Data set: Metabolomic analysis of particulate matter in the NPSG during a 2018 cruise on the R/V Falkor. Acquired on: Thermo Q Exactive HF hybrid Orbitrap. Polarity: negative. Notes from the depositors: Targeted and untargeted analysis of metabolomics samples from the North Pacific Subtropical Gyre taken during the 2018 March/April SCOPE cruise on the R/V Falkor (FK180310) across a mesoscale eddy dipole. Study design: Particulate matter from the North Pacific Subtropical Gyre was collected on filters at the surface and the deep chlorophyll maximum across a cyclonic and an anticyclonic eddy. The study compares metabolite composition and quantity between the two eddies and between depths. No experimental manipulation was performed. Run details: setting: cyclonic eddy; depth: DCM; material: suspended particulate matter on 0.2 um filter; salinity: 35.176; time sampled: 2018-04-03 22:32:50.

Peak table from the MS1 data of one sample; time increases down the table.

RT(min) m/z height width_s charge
15.13 150.066 5.3e5 7 -
15.13 118.040 5.2e5 7 -
15.13 157.051 3.8e5 13 -
15.13 249.971 1.4e5 8 -
15.14 110.035 3.2e5 8 -
15.14 135.970 1.9e5 24 -
15.14 172.062 1.9e5 16 -
15.14 243.124 1.0e5 8 -
15.14 155.070 9.0e4 8 -
15.16 60.870 6.1e5 19 -
15.16 61.017 5.6e5 6 -
15.16 60.974 1.3e5 16 -
15.16 88.987 7.7e4 6 -
15.17 65.013 6.7e5 7 -
15.17 122.035 6.7e5 7 -
15.17 163.062 5.8e5 7 -
15.17 134.035 5.7e5 8 -
15.17 82.029 5.6e5 6 -
15.17 81.045 5.2e5 9 -
15.17 66.009 5.1e5 9 -
15.17 123.055 4.6e5 7 -
15.17 107.024 4.4e5 8 -
15.17 159.067 4.2e5 6 -
15.17 162.067 3.5e5 7 -
15.17 108.019 3.5e5 7 -
15.17 124.051 3.5e5 9 -
15.17 189.078 3.0e5 7 -
15.17 138.066 2.9e5 8 -
15.17 164.046 2.2e5 9 -
15.17 202.073 2.2e5 6 -
15.17 152.046 2.1e5 17 -
15.17 134.071 2.0e5 5 -
15.17 216.089 1.9e5 7 -
15.17 201.077 1.9e5 21 -
15.17 135.056 1.8e5 7 -
15.17 150.030 1.5e5 6 -
15.17 133.040 1.3e5 14 -
15.17 116.024 1.2e5 11 -
15.17 139.050 1.1e5 15 -
15.17 166.062 1.0e5 6 -
15.17 119.061 1.0e5 6 -
15.17 187.097 8.4e4 11 -
15.19 123.019 1.0e5 9 -
15.20 206.952 1.2e5 18 -
15.23 87.019 8.1e4 13 -
15.25 227.342 2.1e5 33 -
15.25 98.965 2.0e5 7 -
15.28 346.872 1.6e5 51 -
15.30 60.957 2.0e5 8 -
15.31 98.966 2.2e5 7 -
15.31 227.340 1.9e5 24 -
15.31 194.930 1.8e5 20 -
15.33 61.027 2.6e5 17 -
15.33 171.102 1.0e5 9 -
15.33 180.958 1.0e5 17 -
15.33 138.937 8.8e4 15 -
15.34 125.899 1.1e5 44 -
15.34 234.923 1.1e5 19 -
15.36 60.974 1.4e5 17 -
15.36 96.976 9.9e4 11 -
15.36 171.138 8.9e4 10 -
15.39 289.130 1.0e5 15 -
15.39 213.073 9.3e4 9 -
15.41 348.870 1.3e5 12 -
15.42 60.957 3.2e5 101 -
15.42 204.089 1.1e5 10 -
15.45 61.027 2.1e5 7 -
15.45 89.013 1.4e5 7 -
15.47 219.087 1.1e5 10 -
15.49 61.009 1.9e5 28 -
15.50 130.040 6.8e5 4 -
15.50 120.056 6.7e5 5 -
15.50 95.024 6.6e5 5 -
15.50 123.055 6.5e5 4 -
15.50 108.019 6.5e5 6 -
15.50 157.051 6.4e5 4 -
15.50 60.983 6.2e5 8 -
15.50 159.067 6.1e5 4 -
15.50 107.024 6.1e5 3 -
15.50 121.051 6.0e5 5 -
15.50 118.040 5.8e5 6 -
15.50 81.045 5.8e5 5 -
15.50 171.067 5.6e5 7 -
15.50 124.051 5.5e5 4 -
15.50 133.051 5.4e5 4 -
15.50 110.035 5.4e5 4 -
15.50 97.040 5.1e5 7 -
15.50 121.040 4.8e5 4 -
15.50 125.035 4.8e5 5 -
15.50 98.024 4.7e5 6 -
15.50 138.066 4.6e5 5 -
15.50 162.067 4.6e5 6 -
15.50 175.062 4.5e5 6 -
15.50 111.055 4.5e5 7 -
15.50 186.078 4.4e5 6 -
15.50 86.024 4.3e5 4 -
15.50 147.067 4.2e5 6 -
15.50 189.078 3.9e5 6 -
15.50 99.019 3.9e5 5 -
15.50 93.008 3.9e5 7 -
15.50 111.019 3.5e5 10 -
15.50 177.077 3.2e5 6 -
15.50 152.046 3.1e5 6 -
15.50 187.062 3.0e5 9 -
15.50 137.035 2.9e5 7 -
15.50 173.045 2.8e5 29 -
15.50 202.073 2.8e5 8 -
15.50 96.056 2.7e5 9 -
15.50 190.073 2.6e5 10 -
15.50 173.082 2.5e5 7 -
15.50 133.040 2.5e5 6 -
15.50 146.072 2.5e5 11 -
15.50 161.046 2.4e5 6 -
15.50 172.062 2.4e5 10 -
15.50 216.089 2.4e5 9 -
15.50 108.056 2.2e5 11 -
15.50 116.024 2.2e5 15 -
15.50 144.056 2.0e5 23 -
15.50 201.077 1.9e5 8 -
15.50 164.046 1.9e5 11 -
15.50 198.078 1.8e5 11 -
15.50 123.019 1.7e5 12 -
15.50 119.024 1.6e5 16 -
15.50 135.030 1.6e5 8 -
15.50 228.089 1.6e5 12 -
15.50 156.056 1.5e5 11 -
15.50 178.062 1.5e5 6 -
15.50 143.070 1.4e5 70 -
15.50 147.029 1.4e5 39 -
15.50 96.911 1.2e5 29 -
15.50 191.093 1.0e5 7 -
15.50 213.089 8.1e4 15 -
15.52 149.046 3.8e5 8 -
15.52 166.061 2.4e5 8 -
15.52 146.035 1.9e5 13 -
15.52 191.057 1.9e5 8 -
15.52 113.035 1.7e5 8 -
15.52 138.030 1.4e5 16 -
15.53 98.966 1.8e5 11 -
15.53 97.065 7.6e4 9 -
15.56 61.998 1.7e5 8 -
15.58 61.009 1.9e5 38 -
15.61 166.054 1.6e5 36 -
15.61 61.011 1.2e5 6 -
15.63 61.036 1.8e5 15 -
15.63 213.073 8.6e4 12 -
15.64 227.338 1.9e5 9 -
15.64 87.019 1.0e5 9 -
15.64 348.870 9.6e4 4 -
15.66 129.091 1.4e5 76 -
15.67 128.034 9.3e4 8 -
15.69 98.966 1.7e5 8 -
15.70 100.039 9.2e4 10 -
15.72 289.130 1.2e5 41 -
15.75 101.023 1.2e5 22 -
15.77 75.993 5.4e5 346 -
15.77 164.046 8.2e4 6 -
15.77 94.963 7.5e4 14 -
15.78 64.000 1.3e5 12 -
15.83 259.119 1.3e5 17 -
15.84 61.027 2.9e5 38 -
15.84 165.019 1.3e5 22 -
15.84 95.979 1.0e5 7 -
15.84 89.023 8.8e4 7 -
15.86 209.009 2.1e5 10 -
15.86 138.913 6.5e4 7 -
15.87 60.980 1.4e5 8 -
15.90 122.035 5.0e5 5 -
15.90 66.009 4.6e5 6 -
15.90 78.918 2.0e5 19 -
15.90 113.035 1.6e5 12 -
15.90 134.071 9.2e4 7 -
15.92 82.029 6.7e5 4 -
15.92 65.997 4.6e5 7 -
15.92 98.024 3.5e5 4 -
15.92 110.035 3.2e5 13 -
15.92 125.035 3.2e5 5 -
15.92 99.019 2.8e5 8 -
15.92 138.066 2.7e5 27 -
15.92 150.030 1.5e5 14 -
15.92 184.062 1.2e5 7 -
15.92 191.093 9.6e4 8 -
15.92 129.030 7.7e4 11 -
15.94 243.124 9.9e4 9 -
15.95 101.035 1.6e5 55 -
15.95 97.065 7.4e4 8 -
15.97 98.966 1.7e5 18 -
15.97 192.972 1.0e5 16 -
15.97 87.019 8.8e4 17 -
16.00 116.928 4.5e5 32 -
16.00 146.035 2.0e5 12 -
16.00 60.974 1.7e5 37 -
16.00 61.009 1.6e5 14 -
16.00 164.082 1.2e5 10 -
16.00 200.094 1.0e5 7 -
16.01 60.967 4.2e5 6 -
16.01 147.029 1.1e5 6 -
16.03 65.013 6.0e5 7 -
16.03 66.009 5.1e5 7 -
16.03 95.024 4.5e5 7 -
16.03 97.040 3.1e5 6 -
16.03 121.040 2.8e5 14 -
16.03 111.019 2.0e5 15 -
16.03 108.056 1.6e5 6 -
16.03 190.073 1.6e5 11 -
16.03 135.055 1.3e5 32 -
16.03 171.139 1.2e5 7 -
16.03 96.056 1.2e5 26 -
16.03 191.056 1.1e5 19 -
16.04 89.023 1.2e5 7 -
16.06 172.062 2.2e5 12 -
16.06 69.008 2.0e5 6 -
16.06 161.046 1.8e5 27 -
16.06 134.071 1.7e5 33 -
16.06 110.043 1.6e5 11 -
16.06 96.008 1.5e5 48 -
16.06 94.029 1.4e5 29 -
16.06 117.018 1.3e5 15 -
16.06 249.970 1.2e5 98 -
16.06 110.024 9.4e4 6 -
16.06 188.954 7.4e4 9 -
16.07 102.988 1.5e5 88 -
16.09 238.949 9.6e4 11 -
16.12 96.976 9.1e4 12 -
16.14 80.964 3.9e5 16 -
16.14 157.015 1.3e5 29 -
16.15 95.979 1.3e5 32 -
16.17 60.870 6.6e5 6 -
16.17 61.115 6.6e5 12 -
16.17 60.967 6.5e5 8 -
16.17 61.017 5.4e5 8 -
16.17 216.089 1.6e5 6 -
16.17 164.046 1.3e5 24 -
16.17 190.073 1.0e5 8 -
16.18 98.966 1.9e5 19 -
16.18 89.023 9.4e4 24 -
16.20 227.339 1.8e5 36 -
16.20 133.059 1.3e5 25 -
16.20 123.019 1.0e5 14 -
16.23 100.039 1.4e5 7 -
16.24 104.024 8.5e4 11 -
16.26 61.998 1.7e5 10 -
16.26 61.009 1.6e5 25 -
16.26 256.947 1.2e5 19 -
16.26 346.872 9.7e4 31 -
16.28 215.074 8.3e4 8 -
16.29 129.091 1.5e5 30 -
16.29 150.030 1.2e5 13 -
16.29 171.138 1.1e5 9 -
16.29 174.067 8.9e4 11 -
16.29 213.073 8.3e4 10 -
16.31 213.149 8.9e4 19 -
16.32 125.899 8.5e4 13 -
16.34 61.027 2.8e5 18 -
16.35 180.958 1.6e5 67 -
16.35 61.010 1.3e5 7 -
16.38 65.997 3.9e5 23 -
16.41 147.029 1.3e5 19 -
16.41 102.988 1.3e5 7 -
16.43 96.969 4.6e5 71 -
16.43 61.027 2.6e5 41 -
16.45 121.051 5.9e5 40 -
16.45 163.062 5.0e5 45 -
16.45 175.062 4.3e5 8 -
16.45 198.078 2.0e5 7 -
16.45 139.050 1.9e5 30 -
16.45 202.073 1.7e5 25 -
16.45 113.035 1.7e5 9 -
16.45 216.089 1.5e5 12 -
16.45 215.093 1.5e5 59 -
16.45 174.067 1.1e5 15 -
16.45 191.093 1.1e5 13 -
16.45 219.087 1.0e5 7 -
16.45 158.008 8.9e4 9 -
16.46 61.017 6.6e5 8 -
16.46 101.023 1.5e5 16 -
16.46 135.055 1.3e5 41 -
16.46 120.019 1.1e5 7 -
16.48 206.952 2.0e5 67 -
16.48 60.979 1.7e5 18 -
16.48 243.124 1.1e5 13 -
16.48 272.925 9.9e4 7 -
16.49 138.019 8.0e4 8 -
16.51 148.051 5.7e5 22 -
16.51 122.035 5.3e5 21 -
16.51 130.040 4.7e5 21 -
16.51 157.051 4.7e5 7 -
16.51 162.067 3.0e5 19 -
16.51 147.067 2.6e5 7 -
16.51 172.062 2.2e5 8 -
16.51 119.024 1.7e5 36 -
16.51 116.024 1.5e5 15 -
16.51 123.019 1.2e5 15 -
16.51 183.067 1.2e5 6 -
16.51 225.089 1.0e5 7 -
16.52 164.046 1.8e5 15 -
16.52 127.050 1.3e5 9 -
16.52 213.089 1.1e5 6 -
16.54 61.002 6.1e5 6 -
16.54 143.071 1.3e5 30 -
16.54 134.960 9.5e4 12 -
16.54 192.972 9.5e4 19 -
16.55 171.138 9.8e4 7 -
16.57 60.974 1.6e5 23 -
16.57 80.011 1.4e5 11 -
16.57 166.054 1.2e5 34 -
16.58 152.046 1.9e5 24 -
16.58 185.082 1.6e5 22 -
16.58 96.056 1.4e5 25 -
16.58 96.911 1.2e5 11 -
16.58 228.089 8.3e4 7 -
16.60 256.947 1.1e5 7 -
16.62 176.932 1.4e5 7 -
16.62 173.104 1.2e5 6 -
16.62 213.149 1.2e5 8 -
16.62 138.914 8.3e4 7 -
16.63 94.029 9.1e4 13 -
16.63 87.019 9.0e4 15 -
16.66 61.008 1.7e5 17 -
16.66 138.030 1.3e5 7 -
16.66 67.029 1.2e5 9 -
16.68 60.870 5.8e5 4 -
16.68 159.067 3.2e5 10 -
16.68 110.024 8.5e4 6 -
16.71 289.130 1.0e5 19 -
16.71 173.104 9.1e4 8 -
16.72 227.341 1.8e5 46 -
16.74 98.966 1.7e5 18 -
16.75 93.008 2.2e5 4 -
16.75 194.930 7.5e4 8 -
16.77 61.001 6.2e5 6 -
16.77 216.089 1.4e5 28 -
16.77 147.029 8.5e4 7 -
16.80 134.960 8.4e4 5 -
16.82 61.010 1.7e5 14 -
16.82 64.000 1.1e5 6 -
16.82 143.071 1.0e5 6 -
16.83 96.911 1.4e5 19 -
16.83 174.974 8.3e4 9 -
16.85 60.967 4.8e5 4 -
16.85 165.078 1.1e5 10 -
16.85 138.030 8.8e4 6 -
16.86 192.972 1.0e5 14 -
16.89 96.056 9.6e4 7 -
16.91 95.024 3.8e5 9 -
16.91 108.019 2.4e5 20 -
16.91 129.018 1.2e5 10 -
16.91 80.011 1.2e5 14 -
16.91 191.975 1.2e5 12 -
16.91 178.062 9.0e4 5 -
16.92 65.013 4.8e5 10 -
16.92 152.046 1.9e5 7 -
16.92 97.040 1.7e5 21 -
16.92 173.083 1.4e5 6 -
16.92 116.024 1.3e5 11 -
16.92 213.149 1.3e5 13 -
16.92 96.008 1.3e5 20 -
16.92 117.018 1.1e5 20 -
16.92 289.130 9.2e4 9 -
16.92 219.087 8.1e4 7 -
16.94 166.054 1.1e5 21 -
16.94 157.015 9.6e4 25 -
16.96 61.003 4.8e5 3 -
16.96 125.035 3.0e5 10 -
16.96 113.035 1.6e5 21 -
16.96 123.019 1.3e5 13 -
16.96 140.046 1.2e5 18 -
16.96 139.050 1.0e5 8 -
16.96 110.043 1.0e5 28 -
16.96 110.024 8.8e4 12 -
16.96 162.078 7.5e4 7 -
16.97 60.869 6.3e5 6 -
16.97 95.979 9.0e4 15 -
16.97 215.074 8.9e4 7 -
16.97 280.906 7.5e4 8 -
17.05 159.067 3.8e5 19 -
17.05 114.935 2.6e5 159 -
17.05 94.913 1.6e5 17 -
17.05 173.082 1.4e5 12 -
17.05 174.067 1.3e5 11 -
17.05 231.088 1.1e5 15 -
17.05 94.029 1.1e5 18 -
17.05 147.029 9.8e4 8 -
17.05 135.030 6.9e4 13 -
17.06 69.008 1.2e5 10 -
17.06 346.873 1.2e5 11 -
17.06 259.119 1.0e5 15 -
17.08 60.869 4.5e5 7 -
17.08 143.071 9.3e4 5 -
17.10 60.967 5.3e5 7 -
17.10 133.051 3.3e5 18 -
17.10 93.008 2.0e5 19 -
17.10 172.062 1.5e5 15 -
17.10 61.010 1.2e5 15 -
17.10 225.089 9.1e4 7 -
17.11 256.947 1.4e5 33 -
17.11 117.018 1.1e5 7 -
17.13 138.030 1.1e5 7 -
17.13 188.954 8.4e4 8 -
17.14 85.028 1.2e5 18 -
